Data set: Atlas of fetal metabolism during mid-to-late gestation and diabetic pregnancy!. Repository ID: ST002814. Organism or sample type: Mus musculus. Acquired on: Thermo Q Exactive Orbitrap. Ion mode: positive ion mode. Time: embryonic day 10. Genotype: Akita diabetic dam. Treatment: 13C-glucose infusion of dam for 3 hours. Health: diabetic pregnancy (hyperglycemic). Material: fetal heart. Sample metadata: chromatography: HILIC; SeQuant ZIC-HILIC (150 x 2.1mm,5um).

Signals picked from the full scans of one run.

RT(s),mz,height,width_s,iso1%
223,135.0754,1.6e4,16,-
223,74.0970,1.5e4,16,-
226,200.1642,3.5e5,16,-
226,139.0499,2.4e5,94,7
226,215.1386,1.1e5,105,-
226,185.0570,9.4e4,47,-
226,125.0709,5.9e4,252,-
226,101.0712,3.8e4,188,-
226,234.1695,2.5e4,60,-
226,354.2839,2.1e4,91,-
226,134.0720,1.9e4,22,-
226,201.0866,1.6e4,41,-
230,166.0776,4.8e4,44,-
230,325.1530,4.4e4,31,-
230,136.0784,4.3e4,44,-
230,212.1087,3.2e4,54,-
230,293.2580,3.1e4,22,-
230,99.0556,2.3e4,35,-
230,141.1132,2.2e4,41,-
230,117.0659,2.1e4,31,-
230,159.0762,1.8e4,22,-
233,300.1198,1.4e5,63,-
233,115.0867,8.6e4,16,-
233,212.1045,7.8e4,65,-
233,298.1138,6.6e4,44,-
233,258.1545,5.3e4,44,-
233,210.1140,5.1e4,25,-
233,128.1069,3.8e4,13,-
233,288.0908,3.5e4,13,-
233,408.1826,3.0e4,19,-
233,201.0729,2.7e4,41,-
233,208.0635,2.4e4,41,-
233,211.1074,2.3e4,62,-
233,115.0633,2.3e4,25,-
233,233.0991,2.2e4,31,-
233,152.0373,2.2e4,37,-
233,229.2350,2.2e4,32,-
233,223.0958,1.9e4,22,-
233,246.0967,1.8e4,35,-
236,114.0551,2.2e5,16,-
236,241.1539,2.1e5,170,-
236,302.1378,1.8e5,69,-
236,294.1538,1.5e5,25,33
236,237.0863,1.3e5,22,-
236,166.0725,1.2e5,38,-
236,167.1141,1.0e5,19,-
236,385.1957,9.6e4,35,29
236,300.1737,9.2e4,25,-
236,166.1431,8.6e4,28,-
236,241.1275,8.4e4,38,-
236,211.1172,7.0e4,31,-
236,181.0605,3.2e4,88,-
236,190.0858,3.0e4,25,-
236,276.1434,2.9e4,79,-
236,472.1794,2.9e4,16,-
236,207.0393,2.9e4,57,-
236,183.1124,2.8e4,19,-
236,394.1875,2.7e4,35,-
236,336.1915,2.6e4,44,-
236,127.0501,1.9e4,47,-
239,377.1729,3.0e5,22,16
239,199.1563,2.9e5,22,26
239,198.1332,1.2e5,34,-
239,115.0696,8.7e4,37,-
239,131.0702,8.3e4,34,-
239,148.1329,8.1e4,19,-
239,404.2169,7.4e4,22,28
239,149.0595,7.2e4,25,-
239,103.0545,6.8e4,22,-
239,226.0818,6.3e4,97,-
239,118.0652,6.2e4,22,-
239,652.3738,5.1e4,22,-
239,131.0491,4.8e4,22,-
239,168.0901,4.8e4,25,-
239,324.1279,4.6e4,38,-
239,150.0759,4.5e4,34,-
239,331.1277,3.8e4,19,-
239,212.0643,3.7e4,40,-
239,207.1126,2.9e4,22,-
239,126.0661,2.8e4,66,-
239,147.1126,2.6e4,44,-
239,350.1349,2.6e4,19,-
239,254.1227,2.5e4,28,-
239,331.1640,2.2e4,12,-
239,114.0795,2.2e4,22,-
239,279.1330,1.7e4,37,-
242,328.1762,2.2e5,31,14
242,149.0806,2.2e5,38,-
242,270.1539,2.2e5,38,10
242,476.2281,1.1e5,22,-
242,167.0683,8.2e4,25,-
242,166.0919,7.6e4,25,-
242,327.1799,6.7e4,25,-
242,210.0498,4.8e4,25,-
242,167.0966,4.6e4,28,-
242,266.1381,4.5e4,113,-
242,143.1177,4.2e4,22,-
242,329.0833,4.2e4,40,-
242,184.0890,4.2e4,34,-
242,184.1262,3.8e4,25,-
